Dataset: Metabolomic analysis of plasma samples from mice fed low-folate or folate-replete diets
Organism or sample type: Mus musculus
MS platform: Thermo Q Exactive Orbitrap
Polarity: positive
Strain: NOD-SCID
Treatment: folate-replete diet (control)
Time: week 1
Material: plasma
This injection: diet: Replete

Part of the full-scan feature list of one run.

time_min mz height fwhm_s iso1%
10.35 759.641 1.8e5 14 -
10.36 192.033 9.0e5 15 -
10.36 188.055 4.4e5 9 -
10.36 853.492 3.5e5 14 -
10.36 212.106 3.3e5 13 -
10.36 142.050 2.5e5 6 -
10.36 105.104 2.5e5 13 -
10.36 135.107 1.9e5 25 -
10.36 653.825 1.6e5 14 -
10.38 803.290 4.1e5 8 -
10.38 781.960 3.9e5 9 -
10.38 758.968 3.8e5 18 124
10.38 168.069 2.7e5 40 -
10.38 708.467 2.5e5 18 -
10.38 135.096 2.0e5 18 -
10.38 136.022 1.9e5 17 -
10.38 227.064 1.8e5 6 -
10.38 182.084 1.6e5 8 -
10.40 853.965 4.6e5 24 -
10.40 327.127 3.5e5 7 -
10.40 329.005 2.0e5 19 -
10.40 750.536 2.0e5 9 -
10.40 157.097 1.7e5 5 -
10.42 245.113 7.6e5 13 -
10.42 744.537 4.4e5 21 -
10.42 383.217 4.0e5 114 -
10.42 683.676 2.8e5 11 -
10.42 618.182 2.3e5 33 -
10.42 614.180 2.0e5 18 -
10.44 176.067 9.6e5 9 -
10.44 332.156 8.4e5 9 -
10.44 759.192 4.7e5 26 -
10.44 758.828 3.4e5 14 -
10.44 123.040 3.0e5 72 -
10.44 803.466 2.1e5 13 -
10.46 823.012 3.3e5 11 -
10.46 683.173 2.0e5 7 -
10.48 715.663 2.8e5 9 -
10.48 731.607 2.0e5 6 -
10.50 744.489 3.3e5 12 119
